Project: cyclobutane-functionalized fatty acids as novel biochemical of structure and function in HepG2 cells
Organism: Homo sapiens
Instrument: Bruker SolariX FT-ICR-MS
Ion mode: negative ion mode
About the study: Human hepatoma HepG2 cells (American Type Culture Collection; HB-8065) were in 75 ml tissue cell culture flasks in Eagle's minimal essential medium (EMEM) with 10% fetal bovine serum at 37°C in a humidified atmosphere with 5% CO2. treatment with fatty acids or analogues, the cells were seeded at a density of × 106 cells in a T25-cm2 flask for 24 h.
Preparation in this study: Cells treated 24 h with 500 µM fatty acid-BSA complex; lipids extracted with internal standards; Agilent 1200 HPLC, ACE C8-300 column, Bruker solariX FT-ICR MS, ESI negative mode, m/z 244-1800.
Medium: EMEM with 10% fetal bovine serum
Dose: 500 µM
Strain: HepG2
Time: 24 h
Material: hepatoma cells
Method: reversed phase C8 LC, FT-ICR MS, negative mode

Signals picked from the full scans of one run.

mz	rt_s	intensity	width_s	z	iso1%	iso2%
953.507	1465	1.8e5	9	-	-	-
885.524	1466	1.3e7	10	1	52	15
758.479	1466	2.6e5	16	-	-	-
1771.983	1466	2.2e5	9	1	86	-
835.511	1467	1.3e6	12	1	43	17
295.196	1467	7.5e5	7	3	50	-
442.785	1467	1.9e5	9	2	53	-
785.533	1467	9.4e5	13	-	-	-
760.547	1467	2.8e5	25	-	-	-
863.532	1468	3.3e5	27	-	-	-
686.462	1470	3.7e5	14	-	-	-
906.589	1470	3.0e5	9	1	75	-
631.518	1470	2.3e5	20	-	-	-
861.525	1471	2.2e6	16	1	51	-
784.530	1471	2.1e6	12	-	-	-
681.516	1473	1.5e6	16	1	41	13
707.531	1476	8.5e5	19	-	-	-
696.283	1476	1.8e5	10	-	-	-
848.579	1477	2.0e6	103	-	-	-
832.548	1477	1.4e6	16	-	-	-
712.476	1477	5.3e5	15	-	-	-
834.555	1477	2.5e5	12	-	-	-
253.526	1477	1.8e5	15	3	45	-
760.531	1478	3.1e6	16	1	43	12
708.534	1478	3.7e5	19	-	-	-
849.582	1480	1.1e6	90	-	-	-
744.545	1480	4.2e5	8	1	41	-
833.551	1481	7.4e5	16	-	-	-
873.525	1481	6.0e5	9	1	61	18
911.538	1481	5.4e5	7	1	44	-
858.562	1481	2.5e5	15	1	75	-
760.514	1481	2.4e5	27	1	44	-
784.495	1482	2.3e5	27	-	-	-
786.527	1483	4.4e5	23	-	-	-
850.585	1483	3.6e5	83	-	-	-
899.539	1483	2.7e5	12	1	60	-
747.500	1484	3.6e6	10	1	44	14
563.332	1484	2.1e5	10	-	-	-
249.182	1484	2.1e5	10	3	44	-
786.545	1484	5.5e6	17	1	48	11
683.532	1484	1.6e6	13	1	48	13
262.198	1485	3.4e5	16	3	51	-
787.530	1485	2.4e5	15	-	-	-
834.506	1486	1.7e6	16	-	-	-
1012.591	1487	3.1e5	12	1	60	-
773.515	1488	3.2e5	12	1	52	-
750.489	1488	2.1e5	12	-	-	-
762.489	1489	3.9e6	11	1	47	12
709.546	1489	7.5e5	14	1	53	15
254.179	1489	2.2e5	10	3	49	-
788.503	1492	3.9e6	11	1	54	-
262.851	1492	2.3e5	10	3	55	-
1038.605	1493	2.5e5	11	-	-	-
914.557	1493	2.4e5	13	-	-	-
788.484	1494	3.4e5	10	1	58	-
295.868	1494	2.3e5	12	-	-	-
685.489	1494	1.8e5	8	1	67	-
913.553	1495	3.9e5	13	-	-	-
951.204	1495	1.9e5	7	1	59	57
295.868	1497	6.3e5	4	-	-	-
711.562	1499	2.1e5	11	-	-	-
1776.008	1500	2.5e5	5	1	102	55
887.539	1501	1.6e7	9	1	52	16
295.868	1501	9.3e5	6	3	51	-
955.523	1501	1.8e5	12	-	-	-
443.793	1502	2.2e5	9	2	57	-
975.719	1502	1.9e5	22	-	-	-
582.500	1502	2.1e6	11	1	35	7
713.479	1502	2.6e5	15	-	-	-
1626.999	1504	1.9e5	13	1	89	-
827.083	1504	1.9e5	22	-	-	-
950.612	1505	3.6e5	12	1	60	-
875.540	1507	4.4e5	11	1	51	-
789.564	1507	3.8e5	15	1	42	-
810.508	1508	5.9e5	21	-	-	-
788.561	1510	7.4e5	15	-	-	-
254.851	1510	6.4e5	5	-	-	-
738.525	1510	2.2e5	13	1	48	-
246.178	1511	8.2e5	13	3	44	-
738.490	1511	1.3e7	13	1	47	12
901.554	1511	5.8e5	10	1	51	-
1477.950	1511	4.0e5	6	1	75	-
369.262	1511	2.1e5	13	2	47	-
863.541	1512	2.4e6	11	1	47	16
811.511	1512	2.8e5	17	-	-	-
1503.959	1513	7.5e5	9	1	83	58
767.514	1513	4.2e5	13	-	-	-
661.491	1513	2.3e5	11	-	-	-
1529.980	1515	7.8e5	9	1	96	48
764.504	1516	1.9e7	12	1	47	12
255.185	1516	5.1e5	12	-	-	-
382.270	1516	2.8e5	12	2	46	-
832.488	1516	2.3e5	13	1	59	-
584.515	1516	2.3e5	11	-	-	-
687.505	1516	2.2e5	13	1	58	-
761.498	1517	7.0e5	24	-	-	-
852.552	1517	6.5e5	99	-	-	-
561.479	1518	2.5e5	14	-	-	-
254.850	1519	1.1e6	11	-	-	-
1453.953	1519	2.3e5	11	1	94	-
1655.030	1519	2.1e5	9	-	-	-
760.495	1521	1.3e6	22	-	-	-
724.313	1521	5.7e5	8	1	28	-
611.478	1521	5.0e5	8	1	50	-
776.523	1521	3.0e5	6	-	-	-
1480.968	1521	2.1e5	13	-	-	-
1066.634	1523	1.1e6	8	1	59	22
688.477	1525	2.9e6	14	1	42	12
1040.620	1525	7.6e5	7	1	52	27
787.513	1525	6.1e5	20	-	-	-
637.492	1525	5.5e5	13	1	45	-
1479.962	1525	2.2e5	25	-	-	-
806.556	1525	2.1e5	47	-	-	-
836.522	1526	7.1e5	20	1	59	-
711.562	1526	2.4e5	13	1	51	-
1429.952	1527	2.4e5	11	-	-	-
688.463	1527	2.1e5	9	-	-	-
1403.941	1527	1.8e5	11	1	66	-
889.555	1529	3.7e6	17	1	51	18
786.509	1529	1.1e6	22	-	-	-
296.540	1529	2.3e5	16	3	46	-
1605.009	1529	2.0e5	4	1	60	-
714.492	1529	9.7e6	14	1	45	10
1003.749	1529	7.3e5	20	1	77	-
238.178	1529	6.1e5	14	3	41	-
999.717	1529	4.0e5	18	-	-	-
915.569	1530	5.7e5	15	1	56	25
1430.955	1530	2.3e5	11	1	69	-
775.530	1531	1.7e6	10	1	42	-
853.556	1531	3.9e5	74	-	-	-
726.491	1532	3.0e5	12	1	55	-
687.482	1532	2.7e5	10	-	-	-
717.501	1532	2.6e5	12	-	-	-
1277.757	1532	2.6e5	10	1	97	47
246.850	1533	5.2e5	5	-	-	-
1000.721	1533	2.7e5	15	-	-	-
663.507	1533	2.0e5	23	-	-	-
1251.742	1533	2.0e5	11	1	97	-
752.505	1534	8.9e5	18	1	50	-
1455.969	1534	3.3e5	14	1	75	47
1024.626	1535	4.6e5	8	1	70	-
1481.976	1535	2.1e5	27	1	81	-
740.506	1536	1.0e7	19	1	48	11
826.538	1536	1.3e6	98	-	-	-
246.850	1536	6.2e5	4	3	43	-
749.554	1537	2.6e5	52	-	-	-
1005.763	1538	4.1e5	25	1	76	-
812.523	1539	1.3e6	26	1	57	-
827.541	1539	7.2e5	92	-	-	-
886.592	1539	3.7e5	22	1	57	-
1532.998	1539	1.9e5	19	-	-	-
722.496	1540	2.0e5	12	1	51	-
747.548	1542	2.2e6	111	-	-	-
1001.733	1542	6.8e5	17	1	73	-
814.528	1542	2.4e5	20	-	-	-
779.522	1542	1.8e5	8	-	-	-
788.561	1543	1.1e6	17	1	47	19
1054.634	1543	3.0e5	9	1	68	-
1531.994	1543	2.2e5	21	-	-	-
1027.747	1544	1.2e6	18	1	60	-
814.575	1544	5.4e5	14	1	50	13
856.583	1544	4.3e5	95	-	-	-
748.511	1544	3.1e5	13	1	66	-
748.551	1545	1.0e6	110	-	-	-
778.518	1545	2.6e5	13	-	-	-
790.519	1546	5.4e6	13	1	49	13
263.523	1546	3.3e5	13	3	46	-
1065.737	1546	2.1e5	20	-	-	-
673.467	1547	6.1e5	20	-	-	-
816.533	1547	4.0e5	11	1	47	-
790.538	1547	3.9e5	14	1	54	-
1031.777	1548	1.2e6	20	1	71	-
791.503	1548	2.1e5	15	-	-	-
860.577	1548	2.1e5	15	-	-	-
978.642	1549	7.9e5	10	1	58	27
610.530	1549	5.9e5	11	1	40	-
647.453	1549	3.6e5	27	1	49	-
699.481	1549	2.2e5	22	-	-	-
891.571	1549	2.0e5	12	-	-	-
674.470	1550	2.4e5	21	-	-	-
1005.659	1551	2.8e5	9	-	-	-
702.492	1552	4.5e5	16	-	-	-
689.521	1552	4.1e5	12	1	50	-
636.544	1552	3.2e5	10	-	-	-
828.543	1552	2.8e5	55	-	-	-
1029.763	1553	1.4e6	32	-	-	-
838.537	1553	3.4e5	17	1	65	-
563.495	1554	1.5e6	14	1	43	-
589.509	1554	1.3e6	14	1	42	11
1004.656	1554	3.4e5	13	-	-	-
352.627	1555	3.4e5	8	-	-	-
1067.752	1555	1.8e5	15	-	-	-
905.682	1555	2.0e5	15	-	-	-
613.493	1556	9.6e5	10	1	50	11
728.507	1556	8.9e5	14	1	53	-
255.523	1556	6.1e5	12	-	-	-
1034.797	1556	3.9e5	29	-	-	-
1058.762	1556	3.5e5	11	-	-	-
816.599	1556	2.8e5	8	-	-	-
639.508	1557	2.9e6	10	1	45	10
1030.766	1557	9.0e5	31	-	-	-
917.585	1557	2.5e5	13	1	47	-
1068.650	1559	6.1e5	7	1	52	18
351.955	1559	4.1e5	7	-	-	-
1507.991	1559	3.0e5	13	1	96	-
1035.801	1559	1.9e5	24	-	-	-
665.522	1561	8.8e5	12	1	47	-
1033.792	1561	6.1e5	29	-	-	-
752.343	1561	5.8e5	9	1	48	-
962.648	1561	2.8e5	13	-	-	-
1055.777	1563	8.3e6	17	1	69	-
351.955	1563	5.1e5	11	3	70	-
1777.227	1565	2.3e5	18	-	-	-
1059.806	1567	3.8e6	38	1	68	-
255.857	1567	6.0e5	12	-	-	-
353.299	1567	2.1e5	13	3	72	-
1018.671	1568	2.1e5	13	-	-	-
800.605	1568	1.9e5	13	-	-	-
1469.037	1569	2.3e5	14	-	-	-
792.534	1570	1.7e6	15	1	49	14
255.523	1570	1.6e6	13	3	46	-
383.278	1570	4.0e5	13	2	48	-
1778.230	1570	3.1e5	15	1	142	-
1537.021	1571	3.4e5	13	-	-	-
857.587	1571	2.1e5	45	-	-	-
766.520	1572	2.8e7	18	1	45	11
1057.792	1572	6.6e6	32	-	-	-
255.523	1572	1.8e6	8	3	41	-
1058.762	1572	3.8e5	12	-	-	-
383.264	1572	2.9e5	14	2	37	-
1470.042	1572	2.6e5	21	-	-	-
1560.019	1572	1.9e5	9	1	102	-
1534.011	1572	1.6e6	11	1	99	51
834.504	1572	4.2e5	16	1	61	-
153.316	1572	2.1e5	16	-	-	-
1498.007	1572	1.8e5	30	1	117	-
766.577	1573	2.1e5	12	-	-	-
1058.796	1574	4.7e6	30	-	-	-
352.627	1574	4.1e5	13	3	69	-
671.067	1574	1.8e5	10	-	-	-
1510.008	1575	3.6e5	23	-	-	-
1057.845	1575	2.0e5	29	1	75	-
1483.994	1576	3.2e5	12	1	98	-
1061.819	1577	1.5e6	41	1	69	28
1057.739	1577	2.1e5	10	-	-	-
907.698	1579	2.2e5	27	-	-	-
247.522	1580	6.3e5	6	3	32	-
1511.012	1580	3.8e5	18	1	68	-
932.699	1580	2.2e5	27	-	-	-
818.548	1580	1.9e5	28	1	57	-
691.537	1580	4.6e5	8	1	44	-
958.714	1580	1.8e5	25	-	-	-
353.299	1582	2.1e5	10	-	-	-
1060.776	1582	1.9e5	10	-	-	-
1194.726	1583	3.5e5	9	1	61	-
1059.842	1583	2.7e5	10	-	-	-
957.710	1583	2.5e5	28	-	-	-
691.496	1583	2.3e5	15	-	-	-
238.850	1584	8.0e5	7	-	-	-
933.712	1584	7.6e5	39	-	-	-
931.696	1584	3.4e5	27	-	-	-
1757.262	1585	2.0e5	9	-	-	-
1732.265	1585	1.9e5	5	1	59	-
690.493	1586	4.0e5	14	-	-	-
1433.982	1586	2.8e5	13	1	119	57
1032.685	1587	2.3e6	10	1	59	31
788.524	1587	9.5e5	35	-	-	-
1447.999	1587	2.4e5	18	-	-	-
1524.028	1587	1.9e5	20	-	-	-
986.682	1587	1.8e5	6	1	62	-
716.507	1588	1.3e7	15	1	43	10
247.522	1588	1.7e6	5	3	39	-
238.850	1588	8.5e5	7	3	41	-
638.560	1588	6.5e5	12	1	49	-
1445.035	1588	2.1e5	16	-	-	-
1758.269	1588	1.9e5	13	1	67	-
780.535	1589	3.6e5	21	-	-	-
371.265	1589	2.7e5	15	2	40	-
358.269	1589	2.0e5	15	2	46	-
742.521	1589	2.9e7	16	1	44	11
1006.671	1589	1.4e6	9	1	62	20
1460.002	1589	1.3e6	12	1	96	45
690.589	1589	6.8e5	9	1	48	-
371.277	1589	4.2e5	16	2	45	-
810.506	1589	3.3e5	17	-	-	-
247.522	1590	1.8e6	10	-	-	-
754.521	1590	9.8e5	16	1	41	-
789.528	1590	5.4e5	27	1	28	-
664.575	1590	5.1e5	13	1	51	-
1003.750	1590	2.9e5	15	1	72	-
148.515	1590	1.8e5	16	-	-	-
1486.009	1591	1.1e6	13	1	96	-
641.523	1591	5.4e5	13	1	40	16
1474.014	1591	2.6e5	23	1	131	68
1463.011	1592	2.1e5	14	-	-	-
784.491	1593	2.0e5	21	-	-	-
693.552	1593	1.9e5	14	-	-	-
870.643	1594	1.3e6	9	1	58	19
667.538	1594	5.1e5	10	1	53	-
1513.028	1594	2.0e5	23	-	-	-
591.525	1594	1.9e5	14	-	-	-
935.727	1596	7.7e5	24	1	67	30
1659.227	1596	2.6e5	19	1	82	-
780.373	1597	7.4e5	11	1	39	-
961.741	1598	2.6e6	37	1	63	-
844.629	1598	5.9e5	11	1	43	-
1016.691	1598	5.4e5	10	1	66	39
814.539	1598	2.5e5	29	-	-	-
990.677	1600	1.0e6	9	1	75	25
1011.753	1600	5.6e5	14	1	65	-
999.732	1600	2.3e5	4	1	87	-
960.729	1601	1.3e6	19	-	-	-
1005.765	1601	2.3e5	14	-	-	-
959.697	1601	1.9e5	20	1	57	-
776.507	1602	2.0e5	23	-	-	-
854.649	1603	4.4e5	8	1	59	22
1037.767	1603	2.7e5	17	1	84	-
1685.231	1603	2.0e5	17	-	-	-
959.726	1604	2.1e6	21	-	-	-
776.544	1604	1.8e5	43	-	-	-
985.740	1605	1.7e6	18	1	65	-
776.525	1606	2.8e6	108	-	-	-
965.763	1606	4.4e5	30	-	-	-
997.715	1606	3.7e5	13	1	63	34
678.590	1606	2.4e5	17	1	52	-
963.757	1607	1.6e6	39	-	-	-
828.635	1607	6.3e5	9	1	58	-
934.715	1607	4.8e5	36	-	-	-
842.605	1607	2.4e5	13	-	-	-
1023.728	1607	2.2e5	14	-	-	-
708.599	1607	2.0e5	10	-	-	-
802.539	1608	1.1e6	106	-	-	-
1020.686	1608	7.0e5	9	1	60	22
975.756	1608	2.1e5	26	-	-	-
750.511	1609	7.8e5	99	-	-	-
652.575	1610	2.3e5	11	-	-	-
777.528	1611	1.3e6	103	-	-	-
964.760	1611	1.1e6	40	-	-	-
256.194	1613	3.5e5	14	-	-	-
858.643	1614	3.3e5	9	-	-	-
778.530	1615	3.4e5	79	-	-	-
859.647	1616	2.6e5	9	-	-	-
999.732	1616	1.8e5	15	1	74	-
1040.785	1617	2.4e5	30	-	-	-
794.550	1618	7.5e5	25	1	50	18
730.522	1618	5.9e5	33	1	49	-
329.278	1619	3.6e5	9	-	-	-
1004.692	1619	3.4e5	10	1	83	-
338.622	1620	3.3e5	9	-	-	-
692.605	1621	1.8e6	10	1	51	14
990.744	1622	5.7e5	11	-	-	-
756.537	1622	4.4e5	22	-	-	-
1015.735	1622	2.4e5	10	-	-	-
771.545	1622	2.4e5	27	-	-	-
990.820	1622	2.1e5	13	-	-	-
1015.815	1623	4.6e5	13	-	-	-
1713.254	1623	3.8e5	13	1	93	-
1013.817	1623	2.1e5	13	1	70	-
337.950	1624	3.8e5	17	3	66	-
1039.782	1624	3.0e5	42	-	-	-
1711.243	1624	2.6e5	16	-	-	-
863.673	1624	2.0e5	39	1	65	-
768.536	1624	9.3e6	27	1	50	13
987.755	1624	8.5e6	18	1	66	-
1013.768	1624	6.7e6	18	1	70	-
256.194	1624	5.5e5	17	3	51	-
329.278	1624	5.5e5	11	3	64	-
1014.740	1624	3.6e5	17	-	-	-
1538.043	1624	2.4e5	13	1	88	50
842.649	1624	2.4e5	10	-	-	-
836.520	1624	2.1e5	13	1	54	-
1737.245	1624	1.9e5	13	1	120	-
666.590	1625	8.9e5	11	1	40	-
757.540	1625	2.1e5	29	-	-	-
1712.247	1626	2.7e5	15	-	-	-
1715.266	1626	2.1e5	28	1	96	-
1013.720	1626	2.0e5	15	-	-	-
1034.699	1627	9.5e5	10	1	65	28
1013.737	1627	4.9e5	18	-	-	-
1004.744	1627	2.5e5	13	-	-	-
808.403	1630	9.2e5	10	1	38	-
993.793	1632	1.5e6	13	1	32	-
991.785	1632	6.7e6	27	-	-	-
330.622	1632	3.8e5	13	-	-	-
820.564	1632	3.3e5	16	-	-	-
1017.831	1632	2.7e5	7	-	-	-
977.771	1632	2.3e5	27	-	-	-
992.742	1632	1.8e5	23	-	-	-
872.659	1633	6.0e5	9	1	61	22
803.543	1633	5.5e5	119	-	-	-
751.514	1633	3.8e5	42	-	-	-
1003.785	1634	5.2e5	14	1	54	-
1015.783	1636	7.0e6	30	1	69	-
1001.770	1636	3.5e5	22	1	72	-
989.770	1637	1.1e7	29	1	66	-
329.950	1637	7.1e5	28	3	65	-
338.622	1637	3.8e5	10	3	66	-
706.620	1637	2.2e5	9	-	-	-
821.567	1637	2.2e5	13	-	-	-
1018.708	1638	4.4e5	9	1	69	26
